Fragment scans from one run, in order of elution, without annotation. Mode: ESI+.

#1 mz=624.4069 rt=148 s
mz & I(rel) \\
59.0634 & 177 \\
100.1125 & 36 \\
165.0914 & 8 \\
184.0733 & 44 \\
185.0725 & 12 \\
259.0153 & 9 \\
504.2964 & 26 \\
504.3201 & 12 \\
520.2797 & 17 \\
524.3727 & 56 \\
525.3763 & 130 \\
553.4559 & 25 \\
557.4642 & 10 \\
562.3190 & 74 \\
564.1849 & 15 \\
589.1981 & 23 \\
589.4124 & 9 \\
589.4544 & 16 \\
589.4927 & 27 \\
606.4117 & 10 \\
606.4403 & 9 \\
607.2538 & 8 \\
607.3790 & 8 \\
607.4013 & 12 \\
607.4514 & 10 \\
607.4845 & 23 \\
607.4978 & 16 \\
624.4134 & 1000 \\

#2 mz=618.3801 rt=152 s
mz & I(rel) \\
88.0771 & 108 \\
88.1133 & 307 \\
119.0863 & 214 \\
133.0651 & 58 \\
263.1293 & 67 \\
307.1173 & 45 \\
339.2421 & 23 \\
397.2024 & 121 \\
411.1803 & 61 \\
531.2720 & 1000 \\

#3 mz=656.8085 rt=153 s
mz & I(rel) \\
337.0199 & 28 \\
393.0851 & 26 \\
525.1806 & 55 \\
526.1803 & 39 \\
527.1828 & 98 \\
581.2424 & 253 \\
582.2447 & 80 \\
583.2463 & 381 \\
584.2447 & 20 \\
637.3032 & 673 \\
638.3085 & 26 \\
639.3104 & 1000 \\
640.3174 & 84 \\
648.2904 & 33 \\
654.3297 & 90 \\
656.8071 & 200 \\

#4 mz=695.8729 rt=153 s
mz & I(rel) \\
59.0637 & 114 \\
100.1128 & 80 \\
393.0855 & 24 \\
525.1814 & 67 \\
526.1967 & 23 \\
581.2413 & 292 \\
582.2462 & 204 \\
637.3024 & 1000 \\
638.3040 & 722 \\
654.3316 & 245 \\
655.3396 & 166 \\

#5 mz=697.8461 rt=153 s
mz & I(rel) \\
100.1120 & 52 \\
525.1716 & 62 \\
581.2402 & 255 \\
582.2467 & 59 \\
637.3036 & 1000 \\
638.3072 & 279 \\
659.2837 & 813 \\
660.2893 & 41 \\
697.8515 & 153 \\

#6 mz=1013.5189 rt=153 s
mz & I(rel) \\
100.1124 & 26 \\
581.2365 & 133 \\
637.3032 & 1000 \\
638.3088 & 28 \\
654.3298 & 234 \\
736.4088 & 952 \\
737.4135 & 29 \\
974.9327 & 53 \\
1013.5139 & 344 \\

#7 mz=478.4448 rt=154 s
mz & I(rel) \\
88.0773 & 222 \\
88.1131 & 1000 \\
371.0961 & 36 \\
395.2088 & 37 \\
418.1855 & 57 \\
437.1235 & 39 \\
443.3567 & 54 \\
478.4453 & 640 \\

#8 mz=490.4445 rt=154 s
mz & I(rel) \\
55.0574 & 9 \\
83.0878 & 30 \\
100.1135 & 353 \\
195.1249 & 16 \\
310.2130 & 19 \\
391.3383 & 17 \\
488.8874 & 11 \\
490.4439 & 1000 \\

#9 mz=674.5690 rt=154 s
mz & I(rel) \\
83.0851 & 10 \\
100.1133 & 133 \\
144.1142 & 13 \\
161.1357 & 14 \\
184.0731 & 43 \\
267.1283 & 16 \\
279.2304 & 31 \\
323.1958 & 10 \\
415.1724 & 17 \\
433.1760 & 9 \\
469.3293 & 12 \\
471.2397 & 44 \\
489.2474 & 9 \\
527.2988 & 16 \\
545.3151 & 46 \\
557.4409 & 32 \\
575.3317 & 20 \\
575.4593 & 29 \\
581.2460 & 7 \\
601.3873 & 43 \\
614.1809 & 23 \\
614.2104 & 14 \\
614.2856 & 10 \\
614.3923 & 29 \\
614.4238 & 23 \\
614.4728 & 7 \\
657.4367 & 14 \\
674.5713 & 1000 \\

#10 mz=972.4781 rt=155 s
mz & I(rel) \\
525.1793 & 29 \\
581.2421 & 170 \\
637.3035 & 1000 \\
638.3087 & 46 \\
654.3308 & 341 \\
972.4765 & 249 \\

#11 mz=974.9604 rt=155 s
mz & I(rel) \\
581.2411 & 131 \\
582.2460 & 24 \\
637.3047 & 1000 \\
638.3038 & 174 \\
639.3103 & 100 \\
640.3162 & 49 \\
654.3282 & 195 \\
655.3318 & 36 \\
656.3372 & 22 \\
659.2859 & 702 \\
660.2892 & 24 \\
966.4388 & 31 \\
974.9563 & 693 \\

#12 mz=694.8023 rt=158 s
mz & I(rel) \\
59.0633 & 242 \\
100.1134 & 474 \\
253.2465 & 29 \\
279.2251 & 96 \\
297.2464 & 23 \\
315.2614 & 31 \\
337.0246 & 25 \\
378.3298 & 22 \\
407.2473 & 32 \\
469.1295 & 49 \\
525.1865 & 84 \\
577.4825 & 77 \\
579.5327 & 1000 \\
581.2214 & 61 \\
581.2487 & 305 \\
595.4899 & 53 \\
634.4193 & 23 \\
637.3037 & 792 \\
654.3347 & 151 \\
656.2756 & 203 \\
676.4044 & 41 \\
686.2897 & 233 \\
694.7995 & 472 \\

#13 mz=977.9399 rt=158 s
mz & I(rel) \\
659.2838 & 971 \\
659.7783 & 37 \\
660.2841 & 468 \\
974.8116 & 26 \\
977.9322 & 1000 \\

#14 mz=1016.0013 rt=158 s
mz & I(rel) \\
100.1128 & 40 \\
637.2996 & 58 \\
638.3108 & 47 \\
639.3089 & 37 \\
655.3371 & 29 \\
659.2861 & 1000 \\
660.2746 & 26 \\
660.2983 & 26 \\
675.2412 & 22 \\
736.4059 & 885 \\
737.4129 & 51 \\
737.4493 & 23 \\
739.4260 & 32 \\
1012.7438 & 21 \\
1015.9975 & 798 \\

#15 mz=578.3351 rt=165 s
mz & I(rel) \\
119.0865 & 230 \\
120.0896 & 133 \\
129.0559 & 31 \\
133.0661 & 66 \\
134.0734 & 47 \\
135.0801 & 39 \\
237.1631 & 30 \\
263.1300 & 91 \\
264.1296 & 55 \\
265.1579 & 37 \\
398.2044 & 39 \\
399.2004 & 39 \\
399.2234 & 86 \\
413.1819 & 124 \\
532.2660 & 41 \\
532.2859 & 80 \\
533.2742 & 1000 \\
560.4767 & 46 \\
561.4479 & 23 \\
578.3388 & 796 \\

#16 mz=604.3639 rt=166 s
mz & I(rel) \\
74.0976 & 206 \\
100.1147 & 12 \\
119.0847 & 19 \\
133.0623 & 6 \\
263.1311 & 11 \\
323.2830 & 18 \\
324.2767 & 27 \\
411.1815 & 10 \\
463.3320 & 11 \\
519.3234 & 15 \\
531.2748 & 77 \\
531.2902 & 23 \\
544.3914 & 8 \\
559.3096 & 12 \\
604.3638 & 1000 \\

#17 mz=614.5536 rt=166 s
mz & I(rel) \\
97.1019 & 23 \\
111.1183 & 22 \\
165.1287 & 22 \\
175.1486 & 20 \\
179.1432 & 23 \\
211.1682 & 22 \\
245.2260 & 145 \\
263.2372 & 290 \\
281.2479 & 1000 \\
299.2579 & 286 \\
317.2692 & 693 \\
437.3903 & 26 \\
561.4858 & 105 \\
579.4980 & 318 \\
597.5045 & 337 \\

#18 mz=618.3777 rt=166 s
mz & I(rel) \\
88.0774 & 167 \\
88.1134 & 442 \\
119.0858 & 166 \\
133.0645 & 35 \\
235.1462 & 25 \\
263.1280 & 85 \\
307.1169 & 40 \\
397.2034 & 137 \\
411.1800 & 55 \\
531.2741 & 1000 \\

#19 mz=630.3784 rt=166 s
mz & I(rel) \\
83.0873 & 27 \\
100.1135 & 344 \\
119.0861 & 240 \\
133.0649 & 64 \\
235.1484 & 24 \\
263.1270 & 111 \\
307.1173 & 50 \\
397.2014 & 174 \\
411.1797 & 76 \\
531.2728 & 1000 \\
630.3763 & 954 \\

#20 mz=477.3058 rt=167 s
mz & I(rel) \\
59.0643 & 257 \\
133.0858 & 33 \\
219.1258 & 158 \\
249.1134 & 90 \\
283.0471 & 215 \\
284.0549 & 72 \\
292.1454 & 49 \\
295.1808 & 49 \\
327.1720 & 77 \\
378.2203 & 111 \\
403.1887 & 114 \\
417.2383 & 58 \\
417.2556 & 58 \\
423.3580 & 263 \\
441.3663 & 30 \\
460.1961 & 30 \\
460.2672 & 122 \\
477.3115 & 1000 \\

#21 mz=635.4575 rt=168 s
mz & I(rel) \\
59.0621 & 21 \\
319.1990 & 5 \\
335.1823 & 6 \\
337.2056 & 22 \\
353.1903 & 7 \\
355.2146 & 211 \\
373.2278 & 9 \\
515.3525 & 9 \\
536.2964 & 5 \\
553.2553 & 49 \\
618.1726 & 6 \\
633.4520 & 5 \\
635.4560 & 1000 \\

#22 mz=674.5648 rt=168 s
mz & I(rel) \\
83.0863 & 13 \\
100.1126 & 255 \\
161.1327 & 10 \\
184.0744 & 61 \\
321.0292 & 13 \\
377.0928 & 140 \\
433.1536 & 498 \\
532.2582 & 26 \\
557.4549 & 12 \\
574.4144 & 14 \\
575.2770 & 10 \\
575.3278 & 12 \\
575.3995 & 23 \\
575.4702 & 22 \\
614.1703 & 18 \\
614.3385 & 13 \\
614.3951 & 16 \\
614.4238 & 15 \\
616.1600 & 10 \\
674.5703 & 1000 \\

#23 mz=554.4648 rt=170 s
mz & I(rel) \\
73.0487 & 28 \\
89.0610 & 27 \\
100.1123 & 23 \\
133.0847 & 40 \\
207.0319 & 130 \\
223.0624 & 264 \\
266.9985 & 193 \\
281.0507 & 216 \\
297.0845 & 39 \\
327.1997 & 79 \\
341.0170 & 40 \\
355.0687 & 665 \\
371.0995 & 1000 \\
419.1860 & 29 \\
420.1808 & 27 \\
445.1208 & 28 \\
519.1359 & 42 \\
537.1454 & 95 \\
537.4340 & 209 \\
554.4600 & 644 \\

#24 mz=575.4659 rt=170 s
mz & I(rel) \\
271.2023 & 24 \\
279.1086 & 71 \\
321.0209 & 38 \\
335.1756 & 122 \\
377.0916 & 180 \\
389.3401 & 20 \\
403.3507 & 43 \\
415.3490 & 29 \\
433.1519 & 971 \\
433.3274 & 125 \\
447.3484 & 55 \\
507.2063 & 23 \\
515.3390 & 26 \\
521.4304 & 80 \\
531.2658 & 28 \\
539.4404 & 104 \\
557.4474 & 278 \\
557.4699 & 164 \\
575.4667 & 1000 \\

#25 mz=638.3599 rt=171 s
mz & I(rel) \\
83.0875 & 8 \\
100.1128 & 123 \\
159.0803 & 27 \\
231.0786 & 10 \\
253.1216 & 5 \\
483.1988 & 11 \\
526.1874 & 8 \\
539.2546 & 135 \\
581.2445 & 6 \\
582.2444 & 27 \\
621.3090 & 12 \\
638.3591 & 1000 \\

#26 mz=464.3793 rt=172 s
mz & I(rel) \\
74.0979 & 258 \\
100.1091 & 24 \\
149.0217 & 22 \\
184.0745 & 141 \\
201.1309 & 9 \\
207.0327 & 60 \\
207.0486 & 10 \\
223.0605 & 80 \\
225.0361 & 13 \\
341.0165 & 29 \\
341.0281 & 16 \\
343.0060 & 12 \\
365.1893 & 77 \\
401.3401 & 18 \\
411.3204 & 18 \\
415.0270 & 9 \\
419.3182 & 27 \\
429.0841 & 97 \\
429.3000 & 32 \\
429.3366 & 23 \\
429.3746 & 14 \\
431.0652 & 23 \\
431.0857 & 9 \\
446.3542 & 47 \\
447.0993 & 37 \\
447.1284 & 28 \\
447.3448 & 70 \\
464.3816 & 1000 \\

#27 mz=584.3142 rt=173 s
mz & I(rel) \\
107.0491 & 27 \\
131.0876 & 19 \\
159.0804 & 188 \\
175.0157 & 50 \\
231.0791 & 55 \\
253.1231 & 26 \\
373.0935 & 23 \\
483.1916 & 111 \\
539.2538 & 829 \\
549.4417 & 28 \\
584.3124 & 1000 \\

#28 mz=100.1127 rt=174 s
mz & I(rel) \\
53.0419 & 48 \\
55.0579 & 1000 \\
83.0879 & 748 \\
100.1147 & 610 \\

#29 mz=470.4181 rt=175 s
mz & I(rel) \\
83.0870 & 46 \\
88.0768 & 26 \\
88.1125 & 59 \\
100.1138 & 404 \\
203.1812 & 39 \\
219.1802 & 27 \\
277.0874 & 46 \\
309.2104 & 16 \\
319.3008 & 49 \\
387.2104 & 36 \\
407.3802 & 129 \\
417.3765 & 652 \\
435.3854 & 445 \\
452.3801 & 39 \\
453.3522 & 88 \\
453.3781 & 263 \\
470.4132 & 1000 \\

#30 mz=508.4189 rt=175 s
mz & I(rel) \\
83.0876 & 18 \\
88.0784 & 7 \\
88.1137 & 59 \\
89.0604 & 33 \\
100.1102 & 25 \\
100.1166 & 38 \\
131.0697 & 12 \\
133.0894 & 29 \\
177.1146 & 51 \\
309.2055 & 9 \\
431.3232 & 21 \\
435.1614 & 32 \\
473.4088 & 33 \\
508.4224 & 1000 \\

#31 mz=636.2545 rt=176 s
mz & I(rel) \\
55.0589 & 11 \\
83.0873 & 28 \\
100.1126 & 278 \\
184.0704 & 7 \\
355.2061 & 10 \\
356.2154 & 7 \\
446.9524 & 13 \\
481.1389 & 7 \\
525.0127 & 31 \\
537.2082 & 14 \\
541.0444 & 10 \\
554.2585 & 37 \\
636.2530 & 1000 \\

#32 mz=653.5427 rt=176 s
mz & I(rel) \\
59.0617 & 133 \\
59.0742 & 20 \\
88.1096 & 21 \\
88.1192 & 21 \\
100.1109 & 83 \\
123.0935 & 13 \\
554.3423 & 36 \\
591.3888 & 74 \\
609.1572 & 19 \\
636.3066 & 38 \\
636.3260 & 115 \\
653.5432 & 1000 \\

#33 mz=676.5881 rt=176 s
mz & I(rel) \\
55.0627 & 5 \\
83.0883 & 11 \\
100.1126 & 136 \\
101.1156 & 6 \\
132.1423 & 16 \\
184.0728 & 37 \\
279.2283 & 10 \\
286.3085 & 12 \\
557.1547 & 9 \\
557.1658 & 6 \\
559.4672 & 35 \\
559.4930 & 12 \\
577.4560 & 38 \\
616.1342 & 6 \\
616.1740 & 231 \\
616.2075 & 8 \\
616.3298 & 18 \\
616.4255 & 52 \\
616.4498 & 24 \\
617.1956 & 9 \\
640.4565 & 12 \\
656.4156 & 9 \\
676.5867 & 1000 \\

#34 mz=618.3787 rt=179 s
mz & I(rel) \\
88.0778 & 239 \\
88.1135 & 450 \\
119.0862 & 211 \\
133.0647 & 46 \\
161.1329 & 46 \\
263.1276 & 73 \\
307.1151 & 25 \\
307.1267 & 26 \\
337.2298 & 26 \\
397.1959 & 102 \\
411.1766 & 46 \\
435.1653 & 54 \\
531.2721 & 1000 \\
573.3168 & 54 \\

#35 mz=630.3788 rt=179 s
mz & I(rel) \\
83.0874 & 20 \\
100.1134 & 313 \\
119.0859 & 194 \\
133.0640 & 48 \\
235.1468 & 18 \\
263.1265 & 82 \\
307.1171 & 37 \\
397.1990 & 121 \\
411.1778 & 68 \\
531.2725 & 882 \\
630.3763 & 1000 \\

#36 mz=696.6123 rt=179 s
mz & I(rel) \\
83.0877 & 10 \\
100.1129 & 137 \\
263.2332 & 7 \\
281.2465 & 25 \\
299.2567 & 7 \\
309.2735 & 6 \\
317.2599 & 16 \\
380.3508 & 11 \\
414.2650 & 7 \\
579.5101 & 7 \\
581.5493 & 21 \\
636.4512 & 46 \\
658.4377 & 7 \\
679.5063 & 10 \\
696.6097 & 1000 \\

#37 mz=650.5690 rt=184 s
mz & I(rel) \\
100.1130 & 163 \\
119.0849 & 18 \\
172.0347 & 13 \\
184.0746 & 127 \\
219.1792 & 12 \\
279.2354 & 16 \\
323.2243 & 27 \\
324.2354 & 29 \\
325.2274 & 17 \\
352.1817 & 39 \\
367.2824 & 28 \\
368.2832 & 50 \\
370.1892 & 81 \\
370.2054 & 13 \\
533.4386 & 38 \\
551.4453 & 16 \\
579.4777 & 17 \\
590.3804 & 17 \\
590.4198 & 94 \\
592.4861 & 27 \\
609.5043 & 84 \\
614.4202 & 31 \\
615.4837 & 18 \\
618.4774 & 52 \\
632.4382 & 24 \\
633.3453 & 36 \\
633.4932 & 24 \\
650.5651 & 1000 \\

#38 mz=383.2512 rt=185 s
mz & I(rel) \\
323.2254 & 1000 \\
383.2519 & 406 \\

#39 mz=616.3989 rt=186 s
mz & I(rel) \\
100.1156 & 50 \\
119.0842 & 65 \\
237.1596 & 89 \\
281.2454 & 269 \\
282.2511 & 100 \\
283.2517 & 49 \\
299.2515 & 64 \\
317.2659 & 91 \\
318.2773 & 74 \\
442.2220 & 102 \\
496.2052 & 55 \\
498.1544 & 124 \\
498.2788 & 112 \\
539.2865 & 109 \\
557.1628 & 1000 \\
581.4885 & 69 \\
581.5170 & 99 \\
599.3264 & 95 \\
599.5249 & 186 \\
614.2198 & 76 \\
616.3948 & 376 \\

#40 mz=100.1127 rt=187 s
mz & I(rel) \\
53.0416 & 52 \\
55.0578 & 1000 \\
83.0874 & 726 \\
100.1138 & 580 \\

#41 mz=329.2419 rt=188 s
mz & I(rel) \\
88.1150 & 5 \\
98.9842 & 96 \\
155.0802 & 6 \\
174.9909 & 38 \\
176.9904 & 21 \\
183.0729 & 8 \\
199.1329 & 6 \\
250.9886 & 12 \\
251.0009 & 18 \\
252.9979 & 45 \\
270.1428 & 18 \\
311.3059 & 12 \\
312.1515 & 18 \\
312.2916 & 10 \\
329.2426 & 1000 \\

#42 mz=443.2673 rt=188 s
mz & I(rel) \\
309.2092 & 553 \\
323.2251 & 1000 \\
341.2375 & 25 \\
383.2487 & 258 \\
443.2614 & 807 \\

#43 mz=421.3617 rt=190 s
mz & I(rel) \\
59.0606 & 8 \\
84.0848 & 10 \\
100.1136 & 16 \\
112.9977 & 8 \\
113.0025 & 53 \\
133.0873 & 9 \\
146.9822 & 19 \\
155.0792 & 10 \\
169.0258 & 184 \\
221.0585 & 9 \\
265.0746 & 10 \\
309.2095 & 48 \\
321.1465 & 34 \\
322.3058 & 32 \\
323.2250 & 11 \\
325.0329 & 14 \\
326.0442 & 40 \\
337.1918 & 11 \\
338.1490 & 22 \\
338.1775 & 15 \\
338.1994 & 69 \\
339.2024 & 106 \\
339.2255 & 24 \\
344.0569 & 15 \\
379.2344 & 8 \\
380.2304 & 21 \\
380.2603 & 8 \\
421.3659 & 1000 \\

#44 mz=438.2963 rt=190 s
mz & I(rel) \\
112.9991 & 133 \\
169.0259 & 744 \\
239.1470 & 53 \\
397.2848 & 24 \\
421.2705 & 1000 \\
421.3616 & 27 \\
438.2968 & 240 \\

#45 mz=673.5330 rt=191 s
mz & I(rel) \\
100.1135 & 23 \\
329.2426 & 1000 \\
367.2798 & 190 \\
389.2628 & 56 \\
560.0500 & 25 \\
574.3962 & 124 \\
613.3959 & 49 \\
613.4276 & 47 \\
613.5038 & 201 \\
637.4268 & 21 \\
673.5313 & 818 \\

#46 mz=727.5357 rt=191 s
mz & I(rel) \\
309.2107 & 116 \\
323.2271 & 121 \\
383.2499 & 41 \\
443.2663 & 167 \\
607.4926 & 120 \\
667.5165 & 1000 \\
727.5361 & 110 \\

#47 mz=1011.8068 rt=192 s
mz & I(rel) \\
309.2047 & 28 \\
621.4991 & 40 \\
653.5248 & 42 \\
667.5184 & 1000 \\
727.4423 & 41 \\
727.5353 & 227 \\
951.6124 & 148 \\
951.6600 & 43 \\
951.7027 & 35 \\
951.7355 & 50 \\
951.7698 & 36 \\
951.8052 & 21 \\
1011.8096 & 993 \\

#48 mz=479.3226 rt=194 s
mz & I(rel) \\
59.0632 & 214 \\
70.0664 & 7 \\
88.0774 & 109 \\
88.1136 & 276 \\
89.0800 & 25 \\
89.1166 & 67 \\
100.1158 & 8 \\
309.2076 & 8 \\
323.2167 & 6 \\
380.2326 & 13 \\
392.2919 & 10 \\
394.1932 & 7 \\
396.2174 & 6 \\
413.2606 & 7 \\
419.3453 & 11 \\
420.1985 & 6 \\
443.2118 & 9 \\
443.2657 & 14 \\
443.3430 & 15 \\
443.3923 & 8 \\
461.3900 & 17 \\
479.3247 & 1000 \\

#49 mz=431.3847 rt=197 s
mz & I(rel) \\
85.1041 & 62 \\
88.1101 & 71 \\
100.1155 & 110 \\
123.1172 & 56 \\
161.0361 & 21 \\
228.1912 & 102 \\
228.2010 & 51 \\
349.2516 & 63 \\
371.2317 & 65 \\
413.3210 & 172 \\
431.3863 & 1000 \\

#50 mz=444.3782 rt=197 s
mz & I(rel) \\
59.0636 & 349 \\
100.1131 & 122 \\
177.1117 & 25 \\
199.1730 & 36 \\
299.1610 & 49 \\
315.1857 & 11 \\
324.2297 & 166 \\
381.3630 & 37 \\
381.3781 & 24 \\
384.2459 & 62 \\
384.2805 & 25 \\
391.3640 & 13 \\
399.2476 & 133 \\
409.2765 & 26 \\
409.3607 & 103 \\
427.3053 & 52 \\
444.3772 & 1000 \\

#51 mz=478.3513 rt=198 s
mz & I(rel) \\
88.0768 & 362 \\
88.1136 & 1000 \\
391.2827 & 69 \\
460.3772 & 27 \\
478.3528 & 590 \\

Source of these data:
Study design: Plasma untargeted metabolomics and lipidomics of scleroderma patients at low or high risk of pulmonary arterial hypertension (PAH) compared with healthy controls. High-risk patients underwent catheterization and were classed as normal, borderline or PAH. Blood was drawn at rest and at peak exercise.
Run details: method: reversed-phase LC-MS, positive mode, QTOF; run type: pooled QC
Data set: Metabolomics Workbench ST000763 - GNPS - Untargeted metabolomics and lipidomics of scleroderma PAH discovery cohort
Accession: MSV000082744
